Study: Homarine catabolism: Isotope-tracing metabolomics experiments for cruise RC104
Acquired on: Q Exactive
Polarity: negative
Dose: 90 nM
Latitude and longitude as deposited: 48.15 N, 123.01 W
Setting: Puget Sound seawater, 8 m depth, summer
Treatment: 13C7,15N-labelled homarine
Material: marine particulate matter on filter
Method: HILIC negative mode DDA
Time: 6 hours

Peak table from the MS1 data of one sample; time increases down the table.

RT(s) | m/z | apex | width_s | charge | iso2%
744 | 147.042 | 2.6e5 | 16 | 1 | 8
744 | 128.034 | 2.6e5 | 17 | 1 | -
744 | 214.081 | 1.3e5 | 13 | - | -
744 | 168.027 | 1.2e5 | 18 | - | -
745 | 186.025 | 1.3e5 | 19 | 1 | 21
751 | 317.055 | 3.9e5 | 14 | 1 | 6
755 | 214.081 | 1.3e5 | 19 | - | -
760 | 61.995 | 1.2e6 | 5 | - | -
762 | 61.987 | 1.6e6 | 13 | - | -
762 | 132.029 | 2.1e5 | 21 | - | -
771 | 74.993 | 6.4e5 | 51 | - | -
775 | 117.018 | 2.4e5 | 20 | 1 | -
775 | 140.965 | 1.5e5 | 118 | - | -
779 | 61.987 | 1.5e6 | 17 | - | -
779 | 214.081 | 1.3e5 | 21 | - | -
781 | 147.029 | 1.2e5 | 29 | - | -
792 | 61.987 | 1.4e6 | 10 | - | -
794 | 90.970 | 2.2e6 | 129 | - | -
801 | 61.995 | 1.6e6 | 6 | - | -
801 | 61.000 | 1.3e5 | 8 | - | -
804 | 61.987 | 1.5e6 | 26 | - | -
804 | 175.024 | 1.5e5 | 19 | 1 | -
805 | 103.002 | 1.6e5 | 24 | - | -
805 | 214.081 | 1.3e5 | 5 | - | -
811 | 133.013 | 3.5e5 | 22 | - | -
811 | 165.018 | 2.8e5 | 17 | 1 | -
813 | 214.081 | 1.4e5 | 16 | - | -
818 | 74.993 | 5.9e5 | 20 | - | -
822 | 145.051 | 1.2e5 | 8 | - | -
822 | 92.024 | 1.2e5 | 8 | - | -
826 | 74.993 | 6.0e5 | 52 | - | -
830 | 156.942 | 2.5e5 | 113 | - | -
834 | 90.970 | 2.3e6 | 73 | - | -
834 | 61.987 | 1.2e6 | 24 | - | -
834 | 61.001 | 1.2e5 | 25 | - | -
839 | 148.961 | 3.5e5 | 119 | - | -
839 | 214.080 | 1.2e5 | 12 | - | -
846 | 81.045 | 1.4e5 | 153 | 1 | -
863 | 61.001 | 1.5e5 | 10 | - | -
865 | 61.987 | 1.5e6 | 5 | - | -
865 | 214.081 | 1.4e5 | 13 | - | -
874 | 106.040 | 2.8e6 | 5 | - | -
874 | 107.035 | 9.9e5 | 6 | - | -
874 | 91.029 | 4.0e5 | 8 | - | -
874 | 132.056 | 3.1e5 | 6 | - | -
874 | 148.051 | 2.6e5 | 4 | - | -
874 | 120.056 | 2.1e5 | 4 | - | -
874 | 105.045 | 1.9e5 | 4 | - | -
874 | 118.040 | 1.7e5 | 4 | - | -
874 | 131.035 | 1.7e5 | 7 | - | -
874 | 130.040 | 1.5e5 | 7 | - | -
874 | 159.067 | 1.3e5 | 4 | - | -
874 | 150.066 | 1.2e5 | 7 | - | -
875 | 109.039 | 5.5e5 | 7 | - | -
875 | 96.941 | 5.0e5 | 6 | - | -
875 | 83.024 | 4.9e5 | 7 | - | -
875 | 65.013 | 2.3e5 | 4 | - | -
875 | 92.024 | 1.9e5 | 4 | - | -
875 | 136.051 | 1.8e5 | 6 | - | -
875 | 122.035 | 1.6e5 | 4 | - | -
875 | 141.000 | 1.2e5 | 31 | - | -
875 | 82.040 | 1.2e5 | 5 | - | -
876 | 61.987 | 2.8e6 | 22 | - | -
876 | 61.000 | 6.3e5 | 9 | - | -
876 | 96.976 | 6.3e5 | 4 | - | -
876 | 96.713 | 4.1e5 | 15 | - | -
876 | 103.998 | 3.1e5 | 82 | - | -
877 | 152.917 | 9.6e5 | 32 | - | -
877 | 96.973 | 3.0e5 | 13 | - | -
877 | 91.021 | 1.2e5 | 14 | - | -
878 | 96.977 | 9.2e5 | 5 | - | -
878 | 97.009 | 5.5e5 | 7 | - | -
878 | 61.017 | 3.9e5 | 7 | - | -
878 | 96.947 | 2.1e5 | 15 | - | -
878 | 217.897 | 1.5e5 | 5 | - | -
879 | 61.995 | 7.5e6 | 22 | - | -
879 | 96.908 | 3.4e5 | 18 | - | -
879 | 215.074 | 3.1e5 | 34 | - | -
879 | 96.972 | 2.5e5 | 19 | - | -
879 | 62.996 | 5.5e6 | 33 | - | -
879 | 195.926 | 1.4e6 | 17 | - | -
879 | 136.939 | 7.7e5 | 33 | - | -
879 | 232.874 | 6.6e5 | 21 | - | -
879 | 96.870 | 4.2e5 | 15 | - | -
879 | 198.927 | 1.7e5 | 18 | - | -
879 | 98.948 | 1.7e5 | 16 | - | -
879 | 218.905 | 1.6e5 | 19 | - | -
879 | 95.951 | 1.4e5 | 19 | - | -
880 | 97.958 | 5.8e6 | 15 | - | -
880 | 79.956 | 1.4e6 | 7 | - | -
880 | 314.864 | 1.4e6 | 15 | 1 | 17
880 | 97.205 | 7.7e5 | 8 | - | -
880 | 216.896 | 5.5e5 | 24 | - | -
880 | 302.025 | 2.8e5 | 10 | - | -
880 | 84.008 | 2.5e5 | 13 | - | -
880 | 412.832 | 2.3e5 | 10 | - | -
880 | 332.838 | 2.2e5 | 11 | - | -
880 | 81.952 | 1.8e5 | 21 | - | -
880 | 294.891 | 1.8e5 | 10 | - | -
880 | 215.009 | 1.4e5 | 26 | - | -
